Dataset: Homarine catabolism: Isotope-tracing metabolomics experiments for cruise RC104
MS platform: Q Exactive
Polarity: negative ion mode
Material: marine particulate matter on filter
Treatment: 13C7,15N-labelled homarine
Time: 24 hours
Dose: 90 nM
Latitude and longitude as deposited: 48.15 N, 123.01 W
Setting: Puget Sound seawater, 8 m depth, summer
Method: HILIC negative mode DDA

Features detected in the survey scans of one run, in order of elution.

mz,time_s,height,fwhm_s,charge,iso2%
116.892,600,1.1e5,22,-,-
140.871,600,9.8e4,28,-,-
171.830,600,3.1e4,14,-,-
172.831,600,2.4e4,26,-,-
223.029,600,2.2e4,24,-,-
275.077,600,1.8e4,10,-,-
196.833,600,1.8e4,21,-,-
171.138,600,1.2e4,16,-,-
291.067,601,4.2e4,15,-,-
61.016,601,2.2e4,7,-,-
172.841,601,2.2e4,23,-,-
188.818,601,2.0e4,21,-,-
180.066,601,1.8e4,26,-,-
61.013,601,1.5e4,12,-,-
206.162,601,1.4e4,13,-,-
212.123,601,1.4e4,37,-,-
168.835,603,7.0e4,12,-,-
174.946,603,3.8e4,15,-,-
159.952,603,1.7e4,21,-,-
278.073,603,1.5e4,11,-,-
179.034,603,1.3e4,16,-,-
312.908,604,9.3e4,24,1,39
132.065,604,7.6e4,18,-,-
244.082,604,7.3e4,27,-,-
258.921,604,4.4e4,22,-,-
74.961,604,3.6e4,31,-,-
215.032,604,3.2e4,17,-,-
331.919,604,2.6e4,24,-,-
256.994,604,2.1e4,23,-,-
247.082,604,2.0e4,25,-,-
146.024,604,1.9e4,35,-,-
266.978,604,1.8e4,18,-,-
293.065,604,1.8e4,19,-,-
324.020,604,1.5e4,14,-,-
190.816,604,1.5e4,20,-,-
177.040,604,1.3e4,28,-,-
170.996,604,1.3e4,13,-,-
61.036,605,3.9e4,31,-,-
225.025,605,2.4e4,13,-,-
187.097,605,2.0e4,26,-,-
119.024,605,1.6e4,37,-,-
290.073,605,1.4e4,7,-,-
288.909,605,1.3e4,26,-,-
225.089,605,1.3e4,21,-,-
152.850,605,1.3e4,23,-,-
130.040,607,9.6e4,9,-,-
120.055,607,8.3e4,9,-,-
131.035,607,8.1e4,12,-,-
65.013,607,7.8e4,9,-,-
157.051,607,7.1e4,5,-,-
163.062,607,7.0e4,9,-,-
110.035,607,6.9e4,5,-,-
118.040,607,6.9e4,9,-,-
107.043,607,6.7e4,11,-,-
124.050,607,6.3e4,5,-,-
107.024,607,6.1e4,5,-,-
171.831,607,5.8e4,49,-,-
159.067,607,5.2e4,16,-,-
68.013,607,5.1e4,14,-,-
147.067,607,5.0e4,5,-,-
186.078,607,4.8e4,5,-,-
90.008,607,4.3e4,47,-,-
286.912,607,3.5e4,22,-,-
189.077,607,3.2e4,18,-,-
172.062,607,3.0e4,38,-,-
177.077,607,2.9e4,17,-,-
111.019,607,2.6e4,23,-,-
160.051,607,2.6e4,12,-,-
121.040,607,2.5e4,38,-,-
146.071,607,2.4e4,20,-,-
149.045,607,2.3e4,6,-,-
173.082,607,2.2e4,22,-,-
329.922,607,2.2e4,19,-,-
152.046,607,2.0e4,22,-,-
134.071,607,1.8e4,32,-,-
328.168,607,1.8e4,68,-,-
234.931,607,1.4e4,8,-,-
214.080,608,1.0e5,15,-,-
330.919,608,8.9e4,25,-,-
210.931,608,7.4e4,26,-,-
156.997,608,5.8e4,23,-,-
116.003,608,5.4e4,9,-,-
332.916,608,4.7e4,19,-,-
96.959,608,3.4e4,33,-,-
311.912,608,2.8e4,24,-,-
61.017,608,2.7e4,9,-,-
113.034,608,2.1e4,22,-,-
336.898,608,1.9e4,20,-,-
257.925,608,1.5e4,19,-,-
254.997,608,1.4e4,12,-,-
156.000,608,1.4e4,15,-,-
169.097,608,1.2e4,42,-,-
280.070,609,2.7e4,19,-,-
174.828,609,2.5e4,18,-,-
121.943,609,2.1e4,16,-,-
227.201,609,1.3e4,11,-,-
166.834,610,4.9e4,21,-,-
156.990,610,4.3e4,18,-,-
159.067,610,3.4e4,9,-,-
130.956,610,3.1e4,45,-,-
